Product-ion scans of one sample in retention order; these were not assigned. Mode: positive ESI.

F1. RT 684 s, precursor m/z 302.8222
91.0528, 100; 96.9216, 55; 162.9025, 94; 163.8984, 45; 177.1284, 47; 215.1213, 32; 220.8565, 25; 243.8366, 45; 255.1094, 40; 260.8279, 30; 261.9447, 45; 262.8318, 23; 284.2866, 47; 301.1295, 32

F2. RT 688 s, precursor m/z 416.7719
80.9472, 100; 82.9429, 9; 107.9646, 9; 157.0452, 7; 163.0193, 9; 177.0010, 12; 182.9004, 7; 202.8961, 10; 208.9118, 13; 209.0810, 7; 240.0045, 13; 246.9292, 10; 285.8120, 12; 297.0034, 8; 326.8018, 8; 344.7880, 9; 346.7850, 13; 367.1524, 12; 378.9458, 9; 385.2586, 10; 396.0366, 9; 411.3758, 13

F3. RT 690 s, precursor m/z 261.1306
80.9492, 5; 90.9744, 5; 107.9576, 6; 115.9645, 6; 134.9689, 3; 158.9715, 5; 184.8888, 3; 187.1239, 5; 203.1017, 6; 206.1133, 4; 220.8707, 4; 225.0130, 5; 227.0619, 6; 261.1314, 100

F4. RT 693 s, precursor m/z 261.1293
90.9753, 15; 119.0697, 14; 138.0783, 10; 160.0414, 7; 162.9757, 11; 192.8857, 14; 201.1149, 15; 203.0637, 10; 216.1116, 9; 220.8205, 6; 220.8578, 10; 221.1016, 9; 243.8819, 10; 261.1290, 100

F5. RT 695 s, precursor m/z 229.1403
84.0449, 4; 115.9642, 2; 142.9943, 3; 146.0565, 3; 154.0571, 4; 164.9650, 3; 172.0865, 4; 177.0679, 3; 181.9733, 4; 184.8898, 3; 186.9795, 5; 190.8983, 3; 201.1183, 5; 229.1401, 100

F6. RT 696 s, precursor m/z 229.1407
119.9754, 4; 142.9948, 6; 147.0721, 8; 148.0870, 5; 163.9681, 17; 164.9653, 7; 165.9587, 5; 184.8884, 4; 202.1064, 4; 211.1207, 4; 229.1400, 100

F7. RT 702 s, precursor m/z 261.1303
80.9486, 11; 90.9739, 16; 96.9220, 11; 129.0231, 7; 134.9826, 8; 137.0195, 11; 138.1022, 8; 177.1136, 12; 203.1099, 9; 219.1436, 6; 220.1692, 8; 221.1479, 11; 233.9071, 7; 241.9957, 6; 261.1322, 100

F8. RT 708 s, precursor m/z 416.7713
80.9459, 100; 82.9433, 7; 89.9828, 9; 90.9762, 15; 104.0107, 8; 182.0134, 10; 184.8891, 23; 190.8981, 25; 212.0886, 10; 245.0448, 15; 246.9922, 8; 247.8847, 8; 248.8609, 6; 257.0253, 9; 278.8221, 5; 302.7942, 7; 336.7969, 11; 346.7875, 9; 370.7904, 11; 377.2319, 8; 378.9960, 7

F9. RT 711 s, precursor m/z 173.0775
113.0780, 5; 130.0614, 14; 131.0641, 7; 132.0973, 6; 142.0302, 10; 151.9412, 4; 156.1109, 5; 173.0775, 100

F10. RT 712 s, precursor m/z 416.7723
80.9472, 100; 82.9426, 14; 90.9724, 9; 90.9793, 14; 149.0452, 12; 182.8914, 9; 184.8833, 17; 191.0249, 13; 196.0715, 11; 202.9939, 9; 203.1062, 11; 237.0599, 16; 247.0852, 11; 249.0382, 11; 311.1159, 9; 349.1885, 13; 355.1603, 11; 372.3306, 10; 372.8069, 11; 383.7437, 10; 414.0842, 11; 414.2859, 11

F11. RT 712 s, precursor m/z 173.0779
126.9746, 5; 130.0601, 12; 132.0801, 3; 132.1571, 4; 173.0752, 100

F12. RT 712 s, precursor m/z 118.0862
114.9534, 6; 118.0867, 100

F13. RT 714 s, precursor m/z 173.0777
112.0594, 7; 130.0602, 21; 133.0644, 6; 173.0770, 100

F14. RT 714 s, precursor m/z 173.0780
130.0611, 15; 148.9764, 2; 173.0764, 100

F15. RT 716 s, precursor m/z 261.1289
159.1178, 4; 166.0943, 4; 184.8859, 8; 199.0621, 5; 203.8909, 5; 228.8944, 7; 230.0493, 6; 232.8697, 8; 238.8853, 6; 251.9140, 7; 253.9025, 8; 261.1301, 100

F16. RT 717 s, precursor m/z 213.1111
85.0473, 11; 166.9207, 8; 213.1135, 100

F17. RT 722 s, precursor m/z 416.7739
80.9468, 100; 82.9430, 54; 90.9754, 12; 107.9649, 15; 133.0760, 9; 145.1569, 8; 184.8871, 11; 190.8998, 33; 193.0861, 25; 196.9390, 7; 208.9097, 22; 211.0108, 12; 242.8492, 19; 244.8420, 8; 248.8559, 14; 248.9021, 16; 248.9263, 11; 256.8310, 9; 266.9330, 15; 360.9185, 8; 373.7034, 8; 414.2903, 8

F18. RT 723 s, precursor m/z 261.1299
80.9470, 15; 127.0595, 6; 137.0952, 10; 166.1628, 7; 174.0364, 9; 200.0853, 8; 210.8811, 6; 233.8999, 9; 238.8544, 6; 250.0052, 13; 251.8924, 5; 261.1297, 100

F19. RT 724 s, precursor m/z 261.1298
128.9762, 8; 163.0034, 7; 165.0989, 8; 216.1095, 5; 243.8876, 4; 251.9161, 4; 261.1321, 100

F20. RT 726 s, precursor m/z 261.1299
116.9701, 7; 130.9193, 5; 148.0832, 8; 170.9918, 9; 179.1067, 12; 194.9476, 8; 195.0951, 6; 216.0638, 5; 236.8953, 10; 261.1319, 100

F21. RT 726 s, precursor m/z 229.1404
118.9634, 7; 120.9624, 3; 121.9692, 11; 142.0720, 5; 148.0847, 6; 159.0420, 6; 163.9683, 4; 165.9615, 5; 168.1129, 5; 181.9788, 8; 184.8868, 4; 188.0776, 6; 188.9715, 3; 189.1090, 2; 198.0956, 5; 204.9871, 4; 229.1416, 100

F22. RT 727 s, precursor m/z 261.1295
146.0806, 9; 164.0688, 11; 177.0975, 11; 184.8812, 6; 201.1006, 12; 220.8616, 13; 227.0589, 8; 235.9087, 7; 256.8844, 9; 261.1322, 100

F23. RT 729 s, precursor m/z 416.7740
80.9469, 100; 82.9453, 28; 90.9758, 11; 121.0986, 9; 151.0457, 9; 178.8950, 6; 184.8777, 6; 190.9017, 29; 192.0721, 10; 193.0815, 9; 233.9142, 7; 242.8459, 6; 244.8492, 6; 285.8845, 9; 288.9348, 9; 300.7972, 9; 313.8310, 6; 322.0120, 11; 336.0274, 7; 356.8058, 7; 367.1958, 6; 370.7818, 7

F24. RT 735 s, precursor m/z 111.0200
82.9389, 14; 88.0038, 32; 97.0074, 100; 100.0094, 19; 106.0134, 48; 109.0179, 37

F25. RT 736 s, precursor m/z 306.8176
80.9466, 99; 90.9755, 16; 91.0558, 6; 138.9035, 22; 140.9004, 14; 147.0082, 6; 156.9801, 8; 158.9132, 10; 168.0706, 9; 184.8892, 8; 212.2323, 9; 224.1077, 7; 234.1111, 7; 265.2702, 11; 266.1219, 6; 304.9938, 6; 305.1573, 100; 305.2599, 5; 305.3124, 18

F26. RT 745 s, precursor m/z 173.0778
130.0604, 14; 145.0768, 4; 173.0786, 100

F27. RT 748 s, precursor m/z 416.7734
80.9464, 100; 82.9442, 20; 90.9755, 27; 104.9937, 12; 185.8911, 17; 189.0119, 10; 190.9032, 21; 191.9034, 18; 204.0548, 10; 205.0972, 12; 208.9133, 22; 226.9360, 12; 243.8513, 12; 244.8553, 19; 248.8677, 18; 254.0528, 17; 264.0942, 10; 288.0031, 13; 290.9846, 19; 348.9135, 12; 349.9963, 10; 376.9985, 10

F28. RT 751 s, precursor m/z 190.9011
80.9467, 22; 107.0613, 38; 109.0394, 29; 119.0473, 86; 123.9599, 43; 132.9828, 29; 146.9099, 27; 151.0869, 29; 190.8994, 100

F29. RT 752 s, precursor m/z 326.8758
87.9767, 10; 90.9745, 65; 140.0676, 11; 146.9139, 15; 151.9871, 10; 158.9631, 100; 190.9015, 18; 215.8895, 9; 216.9039, 13; 216.9274, 26; 233.8968, 15; 253.9023, 9; 257.9453, 9; 261.8855, 18; 262.8884, 10; 263.8991, 28; 267.0609, 21; 268.1079, 8; 270.1225, 14; 271.1174, 11; 279.9049, 33; 325.0191, 12

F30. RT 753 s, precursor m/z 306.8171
80.9469, 56; 82.9435, 13; 107.9696, 14; 138.9061, 18; 140.9023, 6; 168.0293, 9; 182.9142, 8; 190.8990, 13; 192.0618, 9; 196.9840, 6; 215.1311, 7; 238.9075, 5; 261.0388, 5; 263.8886, 5; 265.8508, 6; 270.8613, 11; 305.1093, 6; 305.1538, 100; 305.3004, 16

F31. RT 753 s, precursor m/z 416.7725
80.9470, 100; 190.9076, 7; 192.0070, 7; 204.9748, 11; 208.8838, 8; 216.9196, 14; 247.0112, 8; 248.8665, 9; 285.0518, 6; 288.9456, 6; 300.8148, 9; 304.8268, 6; 349.1410, 8; 351.9911, 9; 355.2275, 7; 360.2258, 7; 368.2793, 11; 374.9820, 7; 376.7408, 7; 414.2729, 8; 414.3076, 9; 415.2386, 15

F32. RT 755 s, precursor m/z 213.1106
132.0233, 10; 190.9200, 7; 194.0813, 10; 213.1117, 100

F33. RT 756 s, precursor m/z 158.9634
90.9755, 100; 96.0783, 7; 133.9744, 7; 158.9643, 11

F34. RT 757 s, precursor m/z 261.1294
80.9448, 8; 90.9741, 13; 124.0515, 8; 124.0838, 7; 136.1091, 7; 161.1006, 10; 180.8738, 5; 189.0031, 5; 202.0747, 7; 202.8699, 6; 210.8785, 6; 218.1430, 6; 220.0966, 6; 220.8404, 4; 233.8998, 6; 243.1098, 6; 258.0039, 5; 259.0898, 7; 259.1557, 3; 261.1302, 100

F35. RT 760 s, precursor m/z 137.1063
135.9693, 8; 136.0616, 7; 136.0846, 18; 137.0819, 30; 137.1066, 100

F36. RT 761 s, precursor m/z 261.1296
80.9492, 7; 90.9755, 16; 115.9497, 6; 123.0934, 8; 124.0498, 5; 135.0011, 5; 172.9865, 5; 201.0938, 15; 202.9797, 13; 216.1125, 7; 220.8652, 6; 233.8907, 11; 245.1625, 8; 261.1314, 100

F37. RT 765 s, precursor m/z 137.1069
80.9447, 8; 94.9404, 8; 97.0800, 9; 117.9566, 10; 118.9567, 11; 121.0890, 8; 137.1086, 100

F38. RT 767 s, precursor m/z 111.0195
83.9975, 18; 88.0034, 50; 97.0099, 61; 98.0044, 47; 99.0024, 28; 100.0123, 25; 106.0140, 67; 109.0209, 100

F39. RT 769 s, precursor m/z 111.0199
78.9922, 27; 88.0002, 38; 97.0105, 19; 98.0111, 37; 100.0114, 30; 102.9545, 24; 103.8999, 30; 106.0143, 100

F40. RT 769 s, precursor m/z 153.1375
81.8740, 6; 110.0716, 11; 113.1055, 5; 123.0936, 4; 124.0857, 5; 138.0544, 8; 153.1352, 100

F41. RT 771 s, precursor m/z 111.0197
88.0031, 35; 97.0090, 44; 106.0156, 100; 109.0174, 33

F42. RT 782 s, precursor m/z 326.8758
90.9750, 97; 147.1114, 12; 158.8896, 12; 158.9641, 100; 176.9689, 12; 182.8740, 12; 190.8751, 12; 191.0225, 10; 192.8735, 12; 209.1132, 10; 210.8829, 17; 218.9223, 12; 233.9007, 17; 243.8835, 11; 251.9157, 9; 259.8908, 12; 261.8950, 35; 267.1807, 10; 281.8961, 11; 284.9108, 21; 287.9111, 17; 302.1583, 16

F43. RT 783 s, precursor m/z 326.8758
90.9758, 100; 92.9795, 14; 128.0390, 13; 130.0539, 8; 132.9841, 8; 158.9356, 14; 158.9646, 63; 159.9680, 18; 176.9656, 10; 195.0956, 8; 212.8738, 10; 228.2383, 9; 228.8911, 15; 229.8963, 9; 233.8943, 8; 261.8910, 12; 263.8478, 8; 271.1182, 10; 279.8982, 8; 284.9162, 12; 286.9104, 8; 304.9313, 9

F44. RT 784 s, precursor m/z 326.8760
80.9450, 20; 90.9751, 100; 148.9668, 9; 158.9647, 57; 176.9709, 10; 183.9840, 7; 218.8761, 8; 232.8661, 7; 234.8994, 8; 235.9134, 7; 239.8726, 9; 243.8846, 18; 245.8831, 8; 251.9123, 8; 257.8826, 9; 259.9423, 7; 261.8972, 34; 279.8889, 10; 280.9097, 8; 282.8288, 10; 284.9086, 13; 309.7662, 8

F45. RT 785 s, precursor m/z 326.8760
80.9427, 8; 90.9753, 83; 134.9933, 10; 153.0099, 8; 158.9628, 100; 187.9017, 11; 192.0755, 8; 201.0035, 11; 208.9218, 9; 216.9114, 8; 233.9056, 8; 234.8946, 8; 235.8963, 9; 246.0355, 8; 251.9091, 9; 261.0622, 8; 261.8980, 14; 262.9012, 9; 263.9001, 10; 264.8889, 8; 279.8989, 22; 281.8923, 9

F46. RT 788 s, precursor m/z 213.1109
110.0968, 11; 145.0376, 5; 146.0818, 6; 213.1110, 100

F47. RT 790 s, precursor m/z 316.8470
80.9467, 100; 82.9435, 37; 90.9757, 29; 140.9827, 10; 142.9512, 6; 148.9351, 19; 158.9633, 8; 168.1162, 13; 190.0116, 10; 190.0484, 9; 190.8994, 21; 190.9747, 9; 269.8677, 7; 278.1340, 9; 297.0752, 13; 315.1844, 5

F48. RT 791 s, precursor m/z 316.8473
80.9462, 100; 82.9456, 17; 90.9736, 11; 126.0534, 8; 132.9433, 7; 134.9994, 10; 140.9065, 12; 148.9344, 17; 163.0744, 10; 230.9889, 10; 250.8495, 5; 251.0285, 5; 255.7192, 6; 270.9654, 6; 276.8791, 5; 277.0049, 12; 279.0675, 8; 288.1389, 7; 315.1816, 35

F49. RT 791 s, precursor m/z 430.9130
80.9463, 11; 90.9730, 44; 136.0090, 13; 148.0166, 9; 158.9668, 29; 162.9951, 16; 168.0372, 11; 184.8393, 10; 184.8807, 9; 196.8645, 14; 204.9801, 12; 206.8927, 13; 226.9507, 100; 228.0309, 12; 241.0453, 9; 268.8470, 9; 298.9677, 11; 315.1046, 10; 361.8949, 9; 362.9280, 18; 428.2966, 20; 429.3224, 20

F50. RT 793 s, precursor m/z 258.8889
87.9738, 24; 90.9757, 100; 104.0067, 25; 140.1080, 15; 157.0672, 18; 191.0344, 18; 212.0954, 16; 235.8921, 14; 245.1574, 10; 257.1441, 24; 257.2352, 39

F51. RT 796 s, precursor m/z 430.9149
80.9464, 7; 90.9764, 35; 135.0048, 7; 140.0661, 12; 147.0167, 9; 190.0185, 17; 216.9238, 12; 218.9131, 7; 226.9514, 100; 260.9423, 9; 262.1054, 9; 263.2740, 7; 279.0094, 12; 288.9431, 8; 294.9337, 10; 320.8525, 8; 344.9927, 8; 347.1942, 8; 362.9299, 7; 364.8771, 7; 389.0044, 12; 429.2180, 7

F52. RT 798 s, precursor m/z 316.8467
80.9473, 100; 81.0379, 17; 82.9430, 18; 90.9755, 11; 108.9854, 14; 143.0313, 10; 148.9338, 10; 150.9296, 18; 157.0661, 8; 158.9617, 11; 206.8743, 12; 209.9043, 12; 226.2233, 14; 233.0119, 10; 233.0646, 9; 251.0040, 12; 256.8112, 13; 258.9401, 16; 269.8732, 11; 274.8649, 11; 315.1764, 19; 315.2383, 10

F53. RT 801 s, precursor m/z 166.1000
80.9449, 4; 81.0414, 12; 107.9651, 5; 121.0835, 6; 124.0850, 100; 125.0807, 12; 125.1066, 10; 148.0846, 7; 166.0965, 58

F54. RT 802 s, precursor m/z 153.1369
98.0574, 6; 111.0180, 10; 111.0900, 7; 135.0908, 4; 136.0856, 7; 151.0258, 9; 153.1377, 100

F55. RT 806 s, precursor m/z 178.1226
119.0471, 12; 135.9242, 11; 137.1037, 12; 145.0359, 5; 150.1025, 12; 151.0678, 7; 178.1242, 100

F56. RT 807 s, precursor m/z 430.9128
80.9440, 11; 82.9431, 8; 90.9772, 28; 107.9567, 8; 158.9616, 26; 170.0237, 6; 184.8863, 6; 190.0240, 7; 198.8568, 13; 226.9513, 100; 255.0570, 8; 258.0053, 8; 260.8968, 6; 276.8276, 6; 298.8548, 6; 301.0719, 8; 316.9668, 7; 322.8711, 8; 362.9301, 20; 383.0513, 9; 383.7613, 6; 428.3095, 8

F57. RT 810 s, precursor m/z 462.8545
82.9436, 10; 90.9757, 27; 120.9834, 12; 158.9637, 51; 176.0333, 8; 184.8866, 7; 195.0008, 9; 206.8910, 11; 206.9192, 10; 216.9238, 12; 218.9222, 9; 226.9470, 100; 269.9805, 8; 274.9194, 9; 289.1706, 7; 292.8730, 8; 294.9380, 12; 342.8839, 7; 344.9263, 8; 357.1866, 7; 460.4648, 9; 461.2551, 11

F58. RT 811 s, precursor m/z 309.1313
80.9484, 10; 82.9418, 13; 90.9738, 13; 107.9700, 7; 135.0067, 12; 178.0811, 4; 182.9096, 6; 184.8836, 6; 187.0623, 5; 196.0274, 7; 239.9823, 5; 242.8513, 7; 252.0998, 11; 252.9017, 6; 269.0224, 6; 270.2744, 5; 307.1548, 28; 309.1303, 100

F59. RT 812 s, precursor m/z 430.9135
80.9465, 16; 82.9419, 16; 90.9758, 10; 138.9823, 11; 158.9386, 13; 162.9989, 10; 184.8873, 10; 190.0205, 8; 216.9234, 9; 226.9504, 100; 234.9695, 10; 252.8866, 15; 294.9344, 16; 304.9675, 11; 315.9561, 12; 327.2252, 15; 337.0577, 8; 362.9315, 10; 368.9142, 14; 406.7808, 16; 428.3012, 29; 429.3041, 19

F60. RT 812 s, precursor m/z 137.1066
80.9472, 7; 96.9206, 9; 117.9590, 12; 120.0815, 10; 122.0854, 10; 137.1052, 100

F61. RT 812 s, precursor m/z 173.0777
112.0748, 9; 113.0351, 11; 130.0596, 16; 131.0628, 7; 132.0506, 3; 140.9753, 8; 173.0781, 100

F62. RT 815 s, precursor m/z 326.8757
82.9460, 9; 90.9767, 100; 132.9931, 9; 158.9652, 65; 161.1095, 10; 190.9032, 8; 191.9133, 20; 192.8682, 7; 210.8791, 23; 215.8888, 7; 216.9243, 21; 220.8682, 8; 238.9973, 7; 239.0893, 7; 243.8814, 8; 260.8218, 11; 261.8941, 23; 263.8999, 13; 279.9035, 21; 281.8920, 7; 281.9232, 9; 284.9107, 15

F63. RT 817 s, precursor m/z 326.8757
82.9318, 8; 90.9530, 8; 90.9756, 92; 113.0233, 12; 135.0046, 10; 158.9638, 100; 159.9683, 8; 190.9004, 8; 216.9226, 12; 218.9158, 8; 225.1326, 12; 233.8967, 16; 243.8870, 16; 245.8831, 9; 251.8485, 9; 255.9235, 8; 256.8788, 10; 258.8168, 9; 261.9001, 9; 267.0575, 9; 279.9088, 40; 284.9060, 14

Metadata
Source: Mus musculus
Mass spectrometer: maXis
Study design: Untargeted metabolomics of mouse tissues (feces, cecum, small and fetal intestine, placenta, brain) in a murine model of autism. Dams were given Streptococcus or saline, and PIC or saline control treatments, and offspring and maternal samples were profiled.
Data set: CalTech murine model autism study
